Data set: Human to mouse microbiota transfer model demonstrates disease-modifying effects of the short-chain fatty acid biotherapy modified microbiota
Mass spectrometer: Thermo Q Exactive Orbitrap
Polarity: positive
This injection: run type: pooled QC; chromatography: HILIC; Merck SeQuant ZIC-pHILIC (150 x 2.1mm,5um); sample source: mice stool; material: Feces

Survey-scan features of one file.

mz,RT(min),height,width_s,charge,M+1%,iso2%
401.1670,11.95,1.5e6,48,-,-,-
234.0778,11.95,1.4e6,59,-,-,-
273.1072,11.96,3.3e6,43,-,-,-
319.0988,11.96,2.1e6,26,-,-,-
183.0659,11.96,1.8e6,16,-,-,-
264.1448,11.96,1.5e6,30,-,-,-
234.0435,11.96,1.0e6,17,-,-,-
240.0733,11.98,1.2e6,20,-,-,-
317.1613,11.98,1.0e6,13,-,-,-
315.0885,11.99,2.2e6,46,-,-,-
224.0561,11.99,1.2e6,17,-,-,-
238.0715,12.01,5.3e6,50,-,-,-
246.0973,12.01,4.6e6,61,-,-,-
318.1672,12.01,2.6e6,19,-,-,-
331.1295,12.01,1.7e6,24,-,-,-
386.1498,12.01,1.2e6,14,-,-,-
285.0545,12.02,2.7e6,15,-,-,-
299.1604,12.02,1.7e6,16,-,-,-
209.1395,12.02,1.4e6,20,-,-,-
366.1307,12.02,1.3e6,16,-,-,-
332.1934,12.02,1.1e6,28,-,-,-
311.1596,12.02,1.1e6,20,-,-,-
254.0887,12.04,3.3e6,18,-,-,-
173.0426,12.04,2.5e6,26,-,-,-
185.0926,12.04,1.1e6,40,-,-,-
209.0927,12.04,1.0e6,15,-,-,-
292.1033,12.05,5.1e6,68,-,-,-
347.1244,12.05,3.2e6,26,-,-,-
144.0771,12.05,2.5e6,13,-,-,-
164.0459,12.05,1.4e6,23,-,-,-
323.6530,12.05,1.2e6,17,-,-,-
370.1982,12.05,1.1e6,17,-,-,-
217.1552,12.07,2.8e6,17,-,-,-
253.0824,12.07,1.3e6,26,-,-,-
424.1819,12.07,1.1e6,80,-,-,-
307.1023,12.07,1.1e6,84,-,-,-
368.2183,12.07,1.1e6,17,-,-,-
293.1499,12.08,1.1e6,27,-,-,-
168.0660,12.10,4.8e6,15,-,-,-
187.0720,12.10,4.0e6,16,-,-,-
213.1239,12.10,3.8e6,39,-,-,-
289.1757,12.10,3.5e6,17,-,-,-
399.1860,12.10,2.5e6,13,-,-,-
218.1389,12.10,1.6e6,31,-,-,-
417.1978,12.10,1.0e6,15,-,-,-
185.0644,12.11,4.3e6,40,-,-,-
304.1392,12.11,2.9e6,22,-,-,-
287.1602,12.11,1.9e6,20,-,-,-
345.2249,12.11,1.2e6,33,-,-,-
387.1770,12.11,1.1e6,26,-,-,-
313.1758,12.11,1.1e6,10,-,-,-
260.1973,12.13,5.2e6,27,1,16,-
204.1237,12.13,5.1e6,28,-,-,-
242.1141,12.13,4.7e6,47,-,-,-
325.1009,12.13,1.4e6,19,-,-,-
284.1361,12.13,1.0e6,24,-,-,-
304.1032,12.14,1.9e6,84,-,-,-
235.1084,12.14,1.2e6,15,-,-,-
343.1446,12.14,1.0e6,30,-,-,-
363.1409,12.16,4.3e6,17,-,-,-
296.1133,12.16,1.4e6,29,-,-,-
374.0414,12.16,1.4e6,17,-,-,-
338.1449,12.16,1.2e6,19,-,-,-
246.0611,12.16,1.2e6,13,-,-,-
141.0661,12.17,1.8e6,17,-,-,-
442.1921,12.17,1.2e6,26,-,-,-
389.2081,12.17,1.1e6,26,-,-,-
196.0611,12.19,3.4e6,31,-,-,-
421.1826,12.19,1.5e6,17,-,-,-
352.1515,12.19,1.2e6,32,-,-,-
228.0331,12.20,1.6e6,24,-,-,-
411.0573,12.20,1.6e6,49,-,-,-
355.1627,12.20,1.5e6,25,-,-,-
298.1417,12.20,1.2e6,17,-,-,-
373.1711,12.20,1.1e6,15,-,-,-
159.0768,12.22,3.2e6,19,-,-,-
383.0432,12.22,1.6e6,22,-,-,-
385.0402,12.22,1.2e6,20,-,-,-
225.1241,12.22,1.0e6,35,-,-,-
203.1032,12.23,4.5e6,22,-,-,-
336.1647,12.23,2.5e6,18,-,-,-
341.1464,12.23,1.8e6,19,-,-,-
147.0767,12.23,1.7e6,19,-,-,-
310.1143,12.23,1.3e6,23,-,-,-
304.1528,12.25,3.2e6,54,-,-,-
271.1412,12.25,3.1e6,17,-,-,-
374.2395,12.25,2.5e6,21,-,-,-
407.1052,12.25,1.7e6,52,-,-,-
381.1656,12.25,1.2e6,58,-,-,-
397.1363,12.26,4.2e6,21,-,-,-
388.2558,12.26,3.3e6,17,1,18,-
203.1396,12.26,3.0e6,15,-,-,-
318.0814,12.26,1.9e6,20,-,-,-
222.0768,12.26,1.4e6,17,-,-,-
379.2076,12.26,1.1e6,22,-,-,-
254.1501,12.28,2.6e6,15,-,-,-
371.1940,12.29,5.5e6,19,1,22,-
203.0533,12.29,2.0e6,24,-,-,-
194.1029,12.29,1.6e6,31,-,-,-
254.1239,12.29,1.1e6,34,-,-,-
